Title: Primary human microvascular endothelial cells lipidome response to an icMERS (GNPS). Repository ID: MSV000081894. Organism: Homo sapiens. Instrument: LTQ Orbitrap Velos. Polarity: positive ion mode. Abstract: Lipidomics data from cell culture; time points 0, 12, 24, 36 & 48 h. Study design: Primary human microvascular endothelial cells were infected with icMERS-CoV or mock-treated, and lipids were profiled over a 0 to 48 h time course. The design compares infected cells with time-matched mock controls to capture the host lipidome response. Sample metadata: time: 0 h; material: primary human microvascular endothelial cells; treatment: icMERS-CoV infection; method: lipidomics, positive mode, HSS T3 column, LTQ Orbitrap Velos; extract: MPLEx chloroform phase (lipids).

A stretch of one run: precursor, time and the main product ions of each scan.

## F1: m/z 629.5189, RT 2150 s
431.425:19 461.386:4 487.442:7 517.415:100 543.519:15

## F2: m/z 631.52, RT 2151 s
364.278:1 431.335:5 432.338:11 433.341:6 462.334:2 475.397:2 476.400:7 477.404:4 517.395:4 518.398:22 519.401:20 544.462:4 545.465:4 631.526:100

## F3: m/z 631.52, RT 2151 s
431.395:7 432.360:18 433.360:8 462.320:4 476.378:5 488.412:7 489.402:4 517.576:26 518.446:100 519.356:63 544.482:13 545.480:10

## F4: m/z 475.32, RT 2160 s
363.243:10 418.315:31 419.236:100

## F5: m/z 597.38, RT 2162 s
201.158:5 251.079:11 298.299:17 299.276:28 300.317:17 341.178:11 383.313:9 475.346:8 487.294:20 489.311:37 505.323:38 579.409:100 580.464:6

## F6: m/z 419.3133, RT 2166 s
85.104:26 113.091:9 127.087:75 141.104:9 149.065:5 261.093:12 275.067:100 289.067:12 293.103:21 307.161:5 363.230:14 401.362:6

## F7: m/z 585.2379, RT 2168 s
211.169:24 340.038:14 567.313:28 568.206:100

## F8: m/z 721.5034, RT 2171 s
184.126:69 358.247:20 533.352:22 536.584:33 591.452:33 623.689:25 661.572:65 662.762:38 663.592:54 685.699:31 702.861:20 703.606:100 704.666:57 710.089:28

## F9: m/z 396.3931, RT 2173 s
109.136:5 165.140:5 284.284:10 298.345:8 323.352:15 327.234:24 337.388:6 340.294:8 350.412:10 352.319:5 354.370:43 368.435:25 378.390:100 379.349:16

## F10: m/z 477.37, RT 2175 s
109.050:4 151.117:11 193.205:6 300.344:5 420.336:8 421.298:16 441.419:11 459.419:100 460.431:10

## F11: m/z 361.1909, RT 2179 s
249.067:21 305.129:79 361.191:100

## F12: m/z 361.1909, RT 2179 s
305.148:100

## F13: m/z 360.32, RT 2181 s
249.066:6 305.129:40 360.322:100

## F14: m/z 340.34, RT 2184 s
270.277:4 304.343:6 305.318:46 322.342:10 323.351:100

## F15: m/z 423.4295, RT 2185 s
99.082:72 123.116:19 137.137:7 140.080:71 151.165:7 155.118:46 349.333:6 350.354:22 367.334:45 377.376:13 387.382:12 405.401:100 406.464:10 423.429:42

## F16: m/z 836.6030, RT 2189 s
227.186:100 487.308:5 651.566:50 819.590:22

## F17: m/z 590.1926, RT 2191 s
369.343:6 449.544:5 477.330:6 490.349:5 529.409:14 530.695:6 531.555:9 532.600:8 534.626:8 545.120:20 555.447:7 571.658:26 572.550:45 573.416:100

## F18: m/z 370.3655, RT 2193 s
296.332:7 314.355:25 325.400:9 334.357:4 335.372:15 342.294:5 352.365:100 353.359:16

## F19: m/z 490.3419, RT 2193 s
321.123:10 322.128:12 377.185:40 378.189:100 433.246:6 434.252:27

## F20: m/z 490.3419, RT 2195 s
378.149:8 433.290:19 434.287:100 472.409:20 473.421:15

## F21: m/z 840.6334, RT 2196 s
227.209:100 655.665:28 822.705:5 823.689:5

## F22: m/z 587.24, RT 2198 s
211.250:13 342.138:6 568.321:5 570.063:100

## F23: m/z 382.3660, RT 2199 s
337.377:7 340.413:5 354.420:87 364.390:100 365.383:12

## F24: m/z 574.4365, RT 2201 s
227.135:100 228.219:32 255.231:98 256.234:45 427.381:13 516.420:22 517.415:12 518.680:25 529.404:31 539.500:12 555.582:24 556.526:79 557.471:32 565.646:38

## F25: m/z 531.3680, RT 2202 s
183.070:5 209.267:6 373.364:5 419.394:6 457.319:11 459.377:13 471.530:6 473.509:15 475.304:100 486.551:19 495.701:5 513.485:81 514.555:5 516.378:5

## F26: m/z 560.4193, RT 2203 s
442.377:10 473.313:100 476.367:18 499.306:12 502.438:18 504.496:21 515.380:30 517.211:14 524.780:9 525.508:16 541.574:23 542.502:100 543.466:50 551.945:12

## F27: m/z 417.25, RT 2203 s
305.129:17 361.191:100 417.254:14

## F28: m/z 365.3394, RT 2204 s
95.085:63 97.101:27 109.101:89 111.116:21 113.059:100 123.080:41 123.116:79 127.075:25 137.096:35 137.132:63 151.111:25 151.147:49 155.106:26 179.142:20

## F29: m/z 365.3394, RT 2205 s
169.189:11 183.188:11 197.189:15 211.146:17 225.174:20 239.236:22 253.208:18 267.211:18 281.259:30 291.287:14 295.292:18 309.342:16 319.358:31 347.369:100

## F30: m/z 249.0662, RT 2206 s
95.105:7 115.062:8 132.171:14 137.134:24 149.104:11 161.127:8 179.196:29 189.230:12 203.194:14 207.234:10 213.272:8 221.147:12 231.165:100 232.111:9

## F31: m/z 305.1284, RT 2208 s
249.049:100 287.202:6

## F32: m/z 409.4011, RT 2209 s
95.085:61 97.101:53 109.101:100 111.116:64 123.116:97 125.132:30 127.111:14 137.132:54 149.132:21 151.148:62 163.147:16 165.163:26 191.179:19 391.393:13

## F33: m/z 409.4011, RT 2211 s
95.083:8 97.103:4 125.110:9 137.137:6 151.101:16 165.207:9 179.190:7 193.173:8 233.263:5 267.301:5 353.399:6 373.397:19 391.373:100 392.439:5

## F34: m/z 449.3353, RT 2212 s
123.156:11 165.185:6 309.290:6 337.372:4 371.264:5 389.424:8 391.330:8 393.406:5 413.495:15 431.443:100 432.450:6

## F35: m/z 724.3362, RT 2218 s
361.207:20 364.365:56 497.457:11 583.460:14 594.483:14 626.638:12 643.654:11 666.476:13 668.470:14 679.407:23 705.737:19 706.600:31 707.458:100 716.059:12

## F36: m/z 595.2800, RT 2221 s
239.186:23 283.280:4 322.103:32 535.498:5 539.357:18 576.634:6 578.111:100 578.732:4

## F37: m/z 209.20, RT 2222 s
139.161:8 148.981:96 167.053:49 191.083:100

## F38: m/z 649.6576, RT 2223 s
106.042:6 124.999:7 184.073:100 185.076:17 186.076:9 258.808:5 292.845:6 312.324:10 361.178:5 429.906:6 490.035:6 517.451:6 595.821:5 619.943:5

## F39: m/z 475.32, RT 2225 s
361.191:11 362.195:65 363.197:100 418.257:29 419.260:89 475.324:26

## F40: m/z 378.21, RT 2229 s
97.065:23 137.881:13 140.863:13 151.152:11 160.823:12 265.062:26 266.064:23 292.297:19 314.688:14 322.127:100 360.338:15

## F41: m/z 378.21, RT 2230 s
97.134:24 99.067:14 111.108:20 113.149:13 123.109:14 126.150:7 155.080:10 157.151:7 219.223:8 280.325:8 322.134:48 346.370:10 360.321:100 361.264:46

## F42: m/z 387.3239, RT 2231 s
173.091:8 201.161:100 219.162:7 331.236:7 369.364:19 370.343:22

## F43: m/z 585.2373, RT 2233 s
340.034:14 568.138:100

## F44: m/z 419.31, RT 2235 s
85.116:24 127.130:69 141.144:14 149.027:18 261.078:27 275.105:100 289.167:21 293.133:26 307.249:9 362.314:6 363.227:24 401.440:12

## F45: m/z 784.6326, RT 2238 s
120.966:10 184.073:100 185.077:4 207.997:81 305.128:7 312.325:8 361.192:66 417.254:60 473.316:23 577.516:29 599.498:12

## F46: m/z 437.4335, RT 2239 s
95.085:43 97.101:68 109.101:100 111.116:74 123.116:74 125.132:31 127.111:18 137.132:48 149.132:19 151.148:67 165.163:27 179.179:11 191.179:19 193.195:11

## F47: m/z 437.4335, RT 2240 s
95.111:29 109.079:63 111.119:33 123.119:52 125.101:36 137.128:42 139.156:28 151.131:85 165.192:40 179.171:26 191.192:30 193.190:50 401.424:55 419.397:100

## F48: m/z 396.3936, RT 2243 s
123.138:6 284.208:7 295.280:6 323.356:32 324.405:8 337.332:9 338.339:4 340.350:7 350.377:13 351.423:6 360.406:13 368.386:25 378.347:100 379.197:22

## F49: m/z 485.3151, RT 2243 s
373.191:14 429.254:100 485.316:15

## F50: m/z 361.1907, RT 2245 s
249.067:22 305.129:83 361.191:100

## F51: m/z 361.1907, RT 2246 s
305.148:100

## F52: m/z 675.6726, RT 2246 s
184.073:100 185.076:21 186.078:12 563.215:9

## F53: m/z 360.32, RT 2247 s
249.067:6 305.129:37 360.322:100

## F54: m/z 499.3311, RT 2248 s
387.207:14 443.269:100 499.331:16

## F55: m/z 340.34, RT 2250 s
304.335:5 305.331:43 322.363:12 323.332:100

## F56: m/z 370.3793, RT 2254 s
106.085:4 284.330:5 310.309:4 310.345:10 314.186:11 314.338:4 324.324:13 325.328:31 340.357:7 352.356:100

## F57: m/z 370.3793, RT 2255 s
310.365:5 314.372:8 325.403:8 335.381:9 342.367:6 352.395:100 353.339:13 355.111:4

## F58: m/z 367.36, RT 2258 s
109.078:7 111.142:7 123.091:9 137.147:6 151.144:5 191.151:10 241.134:5 269.288:7 283.256:8 297.322:6 311.316:9 349.348:100 350.356:6 367.355:31

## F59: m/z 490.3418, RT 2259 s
109.101:4 321.124:10 322.126:15 336.360:6 377.187:36 378.189:100 434.252:29

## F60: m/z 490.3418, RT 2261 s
378.226:11 433.295:21 434.275:100 472.487:14 473.343:11

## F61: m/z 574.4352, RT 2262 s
255.288:23 427.423:12 462.360:14 473.364:18 518.464:12 519.131:27 529.428:32 538.842:21 539.582:15 542.273:15 555.605:22 556.563:100 557.532:68 565.623:27

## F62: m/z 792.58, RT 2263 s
227.154:100 607.593:24 774.398:4 775.513:33

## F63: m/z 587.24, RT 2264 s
211.243:18 341.071:6 342.069:12 461.541:4 526.424:5 527.476:5 529.450:7 531.515:8 544.484:4 545.708:5 568.708:10 569.707:84 570.387:100

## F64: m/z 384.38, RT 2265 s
323.387:100 338.399:4 356.323:4 366.364:43 367.392:10

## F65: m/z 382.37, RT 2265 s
284.330:21 323.330:86 340.356:8 354.372:48 364.358:18 382.370:100

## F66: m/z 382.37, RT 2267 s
284.322:16 310.302:10 323.354:30 340.354:9 354.410:100 364.324:43 365.335:8

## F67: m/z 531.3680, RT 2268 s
227.248:12 255.123:11 349.349:11 418.159:11 419.234:13 445.737:14 454.709:11 467.476:13 473.466:46 475.406:100 485.500:25 495.508:21 513.607:98 514.441:17

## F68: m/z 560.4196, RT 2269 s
415.381:11 473.317:100 476.367:10 499.427:10 500.557:6 502.563:10 504.392:12 515.374:20 517.402:23 524.547:9 525.286:7 541.662:11 542.527:38 543.370:19

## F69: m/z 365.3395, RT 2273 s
95.085:65 97.101:34 109.101:94 111.116:35 113.059:86 123.116:100 137.096:35 137.132:87 141.091:28 151.148:69 155.106:41 165.163:35 347.330:41 365.339:92

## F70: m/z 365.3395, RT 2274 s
137.153:10 179.174:9 197.164:15 211.178:15 225.167:15 239.210:19 253.217:19 267.246:22 281.242:27 295.293:19 309.288:16 319.338:22 329.388:11 347.318:100

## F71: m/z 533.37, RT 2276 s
321.305:4 379.327:4 417.405:6 431.383:6 459.266:5 473.390:84 474.357:60 475.442:18 476.712:7 477.374:12 497.562:10 515.438:100

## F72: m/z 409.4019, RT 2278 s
109.109:9 123.141:10 125.163:8 137.110:6 151.175:17 191.225:4 225.235:4 267.204:4 349.315:5 353.333:6 373.440:19 391.408:100

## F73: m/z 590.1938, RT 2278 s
104.106:81 122.964:17 184.073:36 193.192:19 218.106:18 240.098:31 247.206:22 291.231:37 383.389:18 407.213:17 535.060:16 548.688:17 590.194:100

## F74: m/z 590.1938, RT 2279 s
265.238:5 449.449:5 461.357:5 476.417:4 530.302:10 531.532:12 534.624:6 545.595:12 553.661:4 554.593:4 555.484:7 571.499:12 572.576:73 573.438:100

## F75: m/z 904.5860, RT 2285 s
286.900:24 620.392:21 644.729:32 645.547:24 719.787:26 812.060:34 813.538:100 817.610:93 818.539:28 825.362:24 887.026:78 887.838:72 891.706:23 895.719:20

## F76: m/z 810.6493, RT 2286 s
207.924:5 417.304:11 473.283:100 499.425:10 625.514:28 723.655:4

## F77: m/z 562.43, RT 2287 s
329.094:24 448.177:8 467.120:61 475.502:19 484.270:9 502.470:13 503.508:10 504.594:9 506.397:18 516.472:8 526.515:14 527.536:20 544.461:100 545.502:39

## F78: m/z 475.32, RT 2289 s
306.132:6 307.135:7 361.192:11 362.195:64 363.198:100 418.257:17 419.260:60 475.325:11

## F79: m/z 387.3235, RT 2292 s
173.139:7 201.066:100 219.105:10 331.133:9 369.309:10 370.335:8

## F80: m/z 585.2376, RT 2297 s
211.141:24 340.010:18 567.560:19 568.250:100

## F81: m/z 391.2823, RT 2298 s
113.092:30 149.021:100 167.004:17 261.113:14 279.125:87 373.427:8

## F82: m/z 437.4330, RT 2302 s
95.123:37 97.119:35 109.113:70 123.140:65 125.128:45 137.129:46 139.127:29 151.161:100 153.153:28 165.195:49 179.187:37 193.159:69 401.470:63 419.429:87

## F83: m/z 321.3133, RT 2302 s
95.085:7 97.101:10 109.101:8 111.116:7 121.101:3 123.116:5 125.132:2 135.116:5 137.132:3 149.132:4 163.148:3 265.062:3 303.304:19 321.314:100

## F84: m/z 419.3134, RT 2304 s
71.049:8 85.092:25 127.092:64 141.150:7 148.991:29 181.136:5 261.147:12 275.074:100 289.145:11 293.114:40 363.067:10 401.450:27

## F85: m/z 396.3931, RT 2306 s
111.144:5 284.337:7 298.312:8 322.396:7 323.312:33 336.338:19 338.327:11 340.361:5 341.383:5 354.356:22 355.289:6 360.403:12 378.388:100 379.438:14

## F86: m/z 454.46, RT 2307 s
394.469:6 409.426:4 419.445:5 422.435:4 436.412:25 437.378:100

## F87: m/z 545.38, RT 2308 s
419.441:5 432.362:8 433.253:8 471.529:11 482.586:5 485.401:5 487.534:9 488.398:19 489.353:100 499.564:14 500.382:72 526.840:7 527.527:59 528.456:15

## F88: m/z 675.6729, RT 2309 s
184.072:100 185.076:29 186.077:10 321.314:6 338.340:12

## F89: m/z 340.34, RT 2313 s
304.311:8 305.297:44 322.394:16 323.340:100 340.344:49

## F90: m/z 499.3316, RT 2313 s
387.207:17 443.269:100 499.331:17

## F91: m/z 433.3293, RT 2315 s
99.046:13 127.067:51 141.095:52 149.102:12 167.038:14 275.129:50 289.135:34 293.145:78 307.145:60 321.221:8 375.359:11 377.203:100 397.413:6 415.402:42
